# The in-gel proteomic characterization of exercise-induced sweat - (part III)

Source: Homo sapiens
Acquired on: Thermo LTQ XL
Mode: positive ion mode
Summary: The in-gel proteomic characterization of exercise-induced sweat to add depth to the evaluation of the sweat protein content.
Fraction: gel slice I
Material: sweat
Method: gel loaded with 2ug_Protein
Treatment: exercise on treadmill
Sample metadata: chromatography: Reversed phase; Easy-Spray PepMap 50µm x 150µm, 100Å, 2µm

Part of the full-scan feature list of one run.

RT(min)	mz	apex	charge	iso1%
9.83	636.866	2.1e3	-	-
9.83	474.897	1.7e3	-	-
9.83	459.854	1.3e3	-	-
9.96	361.889	2.2e3	-	-
9.96	442.983	2.1e3	-	-
9.96	706.801	1.8e3	-	-
9.96	375.076	1.6e3	-	-
9.96	983.828	1.5e3	-	-
10.09	591.926	1.7e3	-	-
10.21	448.875	8.1e3	-	-
10.21	560.921	3.5e3	-	-
10.21	401.983	1.9e3	-	-
10.21	480.860	1.8e3	-	-
10.21	378.916	1.7e3	-	-
10.21	446.867	1.4e3	-	-
10.34	472.901	6.8e3	-	-
10.34	457.871	3.7e3	-	-
10.34	857.829	3.3e3	-	-
10.34	362.897	2.4e3	-	-
10.34	459.915	2.2e3	-	-
10.34	548.896	2.2e3	-	-
10.34	470.045	1.8e3	-	-
10.34	418.032	1.3e3	-	-
10.47	682.878	7.8e3	-	-
10.47	501.884	2.8e3	-	-
10.47	430.990	2.1e3	-	-
10.60	383.917	7.7e3	-	-
10.60	553.853	6.3e3	-	-
10.60	690.908	4.7e3	-	-
10.60	463.906	3.3e3	-	-
10.60	411.944	3.2e3	-	-
10.60	720.833	3.0e3	-	-
10.60	541.917	2.0e3	-	-
10.60	672.955	1.5e3	-	-
10.73	568.884	1.7e4	-	-
10.73	562.973	1.3e4	-	-
10.73	496.928	5.8e3	-	-
10.73	691.895	2.2e3	-	-
10.73	489.928	1.6e3	-	-
10.73	679.880	1.2e3	-	-
10.85	406.936	1.2e4	-	-
10.85	585.910	9.1e3	-	-
10.85	491.924	5.3e3	-	-
10.85	704.860	4.1e3	-	-
10.85	563.867	4.0e3	-	-
10.85	533.852	2.8e3	-	-
10.85	532.868	2.8e3	-	-
10.85	384.904	1.8e3	-	-
10.85	960.861	1.6e3	-	-
10.98	573.839	1.1e4	-	-
10.98	654.926	6.8e3	-	-
10.98	591.850	5.0e3	-	-
10.98	426.921	5.0e3	-	-
10.98	716.932	4.0e3	-	-
10.98	541.885	3.2e3	-	-
10.98	370.952	2.7e3	-	-
10.98	587.829	2.6e3	-	-
10.98	594.972	2.3e3	-	-
10.98	542.909	2.3e3	-	-
10.98	497.913	2.2e3	-	-
10.98	565.924	1.8e3	-	-
11.11	443.948	8.0e3	-	-
11.11	687.832	7.1e3	-	-
11.11	360.901	5.2e3	-	-
11.11	694.948	3.8e3	-	-
11.11	792.857	3.6e3	-	-
11.11	700.943	2.8e3	-	-
11.11	737.850	2.4e3	-	-
11.11	856.854	2.3e3	-	-
11.11	595.862	2.0e3	-	-
11.23	810.868	1.3e4	-	-
11.23	699.904	1.0e4	-	-
11.23	687.976	8.3e3	-	-
11.23	479.900	7.9e3	-	-
11.23	464.938	7.3e3	-	-
11.23	620.832	6.3e3	-	-
11.23	466.914	4.5e3	-	-
11.23	696.877	4.1e3	-	-
11.23	487.932	3.0e3	-	-
11.23	733.910	2.8e3	-	-
11.23	726.839	2.5e3	-	-
11.36	784.942	5.8e4	1	13
11.36	556.957	3.7e4	-	-
11.36	692.932	2.9e4	-	-
11.36	445.944	2.1e4	-	-
11.36	557.941	2.0e4	-	-
11.36	920.917	1.7e4	-	-
11.36	828.880	1.7e4	-	-
11.36	544.885	1.3e4	-	-
11.36	352.942	1.1e4	-	-
11.36	698.948	1.0e4	-	-
11.36	590.866	9.4e3	-	-
11.36	558.925	7.3e3	-	-
11.36	503.915	7.2e3	-	-
11.36	915.962	7.1e3	-	-
11.36	522.908	5.9e3	-	-
11.36	385.913	5.9e3	-	-
11.36	847.902	4.6e3	-	-
11.36	450.899	3.9e3	-	-
11.36	550.879	3.6e3	-	-
